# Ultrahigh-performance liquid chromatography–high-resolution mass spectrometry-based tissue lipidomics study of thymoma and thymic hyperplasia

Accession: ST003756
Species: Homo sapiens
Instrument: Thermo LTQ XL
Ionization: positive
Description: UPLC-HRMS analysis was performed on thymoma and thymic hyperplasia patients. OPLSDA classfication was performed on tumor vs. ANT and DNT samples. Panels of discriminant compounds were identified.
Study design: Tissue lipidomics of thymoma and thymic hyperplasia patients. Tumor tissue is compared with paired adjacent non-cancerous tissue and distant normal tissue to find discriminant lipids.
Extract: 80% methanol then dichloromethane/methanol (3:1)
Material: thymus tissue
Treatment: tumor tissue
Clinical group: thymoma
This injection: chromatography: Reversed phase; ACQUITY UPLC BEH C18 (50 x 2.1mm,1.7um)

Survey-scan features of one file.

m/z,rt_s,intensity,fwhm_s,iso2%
846.714,887,1.1e4,11,-
599.578,887,6.9e3,43,-
823.662,887,6.6e3,8,-
668.580,887,6.3e3,9,-
608.595,887,6.1e3,7,-
124.039,887,5.2e3,27,-
780.633,887,5.0e3,27,-
966.793,887,4.7e3,35,-
992.807,887,4.3e3,8,-
712.605,887,4.2e3,18,-
610.538,887,4.2e3,47,-
955.775,887,4.2e3,18,-
828.683,888,3.1e4,7,19
776.650,888,2.3e4,8,-
920.751,888,1.8e4,14,-
620.631,888,1.5e4,7,-
833.703,888,6.9e3,24,-
663.450,888,5.5e3,18,-
852.680,889,2.3e4,7,-
974.798,889,2.0e4,15,-
667.506,889,1.7e4,7,-
634.611,889,1.1e4,13,-
818.684,889,8.6e3,13,-
662.642,889,7.6e3,20,-
722.627,889,7.0e3,9,-
904.712,889,6.3e3,13,-
673.537,889,6.0e3,53,-
761.217,889,4.6e3,17,-
123.091,889,4.5e3,27,-
853.728,889,4.2e3,14,-
619.525,890,3.5e4,6,-
948.783,890,3.3e4,13,-
579.531,890,1.0e4,6,-
850.709,890,8.1e3,18,-
694.595,890,7.7e3,9,-
600.517,890,7.6e3,39,-
755.655,890,6.6e3,5,-
800.709,890,6.2e3,7,-
635.498,890,6.0e3,9,-
551.629,890,5.5e3,30,-
696.611,890,5.3e3,17,-
680.478,891,4.2e4,17,11
636.627,891,2.9e4,7,-
946.766,891,1.6e4,24,-
801.485,891,4.9e3,6,-
668.616,892,6.0e4,5,6
598.574,892,2.0e4,40,-
878.741,892,1.6e4,13,-
666.600,892,1.5e4,10,-
876.726,892,1.4e4,16,-
848.694,892,5.7e3,21,-
824.694,892,5.5e3,23,-
694.632,892,5.4e3,11,-
990.792,892,4.8e3,19,-
854.698,893,6.9e4,7,13
905.760,893,2.3e4,17,-
964.777,893,7.0e3,37,-
832.698,893,6.6e3,10,-
133.104,893,6.1e3,16,-
645.539,893,5.8e3,6,-
944.751,893,4.9e3,71,-
996.307,893,4.4e3,8,-
708.510,894,7.5e4,39,-
596.595,894,2.9e4,62,-
736.540,894,8.2e3,18,-
831.692,894,6.3e3,11,-
781.671,894,6.2e3,31,-
1153.826,894,5.3e3,6,-
754.653,894,5.0e3,53,-
518.454,894,4.4e3,38,-
677.690,895,3.9e4,6,-
1136.799,895,1.3e4,7,30
964.814,896,5.0e3,17,-
932.788,897,5.7e4,14,-
904.757,897,4.6e4,17,-
651.674,897,3.1e4,5,-
798.679,897,1.4e4,7,-
834.714,897,9.9e3,28,-
961.779,897,5.6e3,15,-
569.567,897,5.2e3,27,-
963.798,897,5.1e3,15,-
936.764,897,4.9e3,24,-
790.557,897,4.2e3,30,-
956.787,898,2.6e4,15,-
902.741,898,2.3e4,16,-
844.675,898,1.8e4,10,-
989.807,898,4.8e3,7,-
930.773,900,7.6e4,13,-
684.611,900,4.1e4,16,8
656.580,900,3.3e4,21,9
928.756,900,2.2e4,14,-
716.637,900,7.8e3,10,-
744.668,900,5.8e3,9,-
623.643,900,5.3e3,6,-
920.706,900,4.2e3,7,-
849.836,900,4.1e3,5,-
958.803,901,4.1e4,10,-
870.690,901,1.4e4,8,-
560.573,901,8.4e3,5,-
880.712,901,6.6e3,11,-
800.302,901,6.0e3,11,-
630.615,902,1.3e4,9,-
803.698,902,1.1e4,8,-
818.660,902,7.5e3,6,-
992.844,902,5.6e3,16,-
158.081,902,5.3e3,99,-
918.736,902,4.5e3,30,-
974.746,903,2.8e4,6,14
887.749,903,1.2e4,16,-
894.691,903,8.7e3,7,-
670.608,903,6.3e3,4,-
198.712,903,5.5e3,12,-
652.657,903,5.3e3,7,-
186.148,903,4.3e3,23,-
649.656,903,4.2e3,4,-
918.772,904,6.2e3,17,-
194.060,904,5.2e3,91,-
782.684,904,5.0e3,53,-
1021.767,904,4.7e3,10,-
992.808,904,4.5e3,21,-
885.660,905,4.5e4,7,10
827.676,905,8.5e3,6,-
203.927,905,7.7e3,8,-
1047.783,905,5.7e3,9,-
634.648,906,4.5e4,7,8
837.678,906,3.6e4,8,13
667.669,906,2.9e4,6,-
953.647,906,7.7e3,9,-
643.632,906,7.3e3,29,-
701.569,906,7.2e3,12,-
776.266,906,6.8e3,11,-
1019.638,906,6.5e3,7,-
858.714,906,6.2e3,14,-
884.731,906,6.0e3,22,-
482.952,906,6.0e3,7,-
973.785,906,4.9e3,69,-
604.598,906,4.8e3,6,-
204.178,906,4.5e3,5,-
896.706,906,4.3e3,8,-
912.762,907,2.5e4,13,-
734.627,907,2.3e4,8,-
828.689,907,1.1e4,6,-
815.641,907,9.6e3,6,-
815.797,907,5.4e3,6,-
1046.780,907,5.3e3,11,-
624.233,907,5.0e3,43,-
916.777,907,4.7e3,12,-
762.658,908,3.2e4,6,-
808.700,908,1.2e4,27,-
924.782,908,9.2e3,14,-
910.744,908,8.2e3,17,-
746.626,908,6.6e3,26,-
198.715,908,5.9e3,7,-
896.751,908,5.5e3,12,-
1020.764,908,4.7e3,15,-
950.798,908,2.6e4,15,24
805.809,908,1.5e4,10,-
828.645,908,5.9e3,7,-
906.729,908,5.0e3,9,-
768.669,909,9.5e3,19,-
178.037,909,5.2e3,79,-
890.740,909,4.4e3,25,-
922.766,910,2.2e4,15,-
640.621,910,4.8e3,52,-
676.658,910,4.6e3,20,-
907.232,911,3.5e4,4,35
907.297,911,2.8e4,7,52
908.294,911,2.5e4,10,28
693.696,911,1.3e4,6,-
532.543,911,1.1e4,12,-
802.629,911,1.1e4,8,-
907.172,911,9.8e3,7,-
908.135,911,7.1e3,4,-
908.145,911,6.7e3,5,-
753.706,911,6.0e3,8,-
957.267,912,7.1e4,6,45
103.811,912,3.5e4,6,-
103.923,912,3.0e4,6,-
104.034,912,2.2e4,6,-
101.252,912,2.0e4,5,-
907.312,912,1.8e4,6,80
948.281,912,1.7e4,6,56
947.281,912,1.5e4,7,-
648.638,912,1.5e4,6,-
962.318,912,1.5e4,6,58
907.182,912,1.3e4,6,-
907.348,912,1.1e4,5,47
226.568,912,1.0e4,6,-
198.707,912,9.5e3,5,-
226.818,912,8.3e3,6,-
907.162,912,7.9e3,6,-
794.824,912,7.0e3,21,-
648.663,912,6.5e3,8,-
227.067,912,6.2e3,6,-
227.317,912,4.4e3,4,-
812.695,913,4.8e4,6,-
907.218,913,2.4e4,6,51
976.814,913,1.7e4,19,-
938.777,913,1.5e4,23,-
196.824,913,1.5e4,11,-
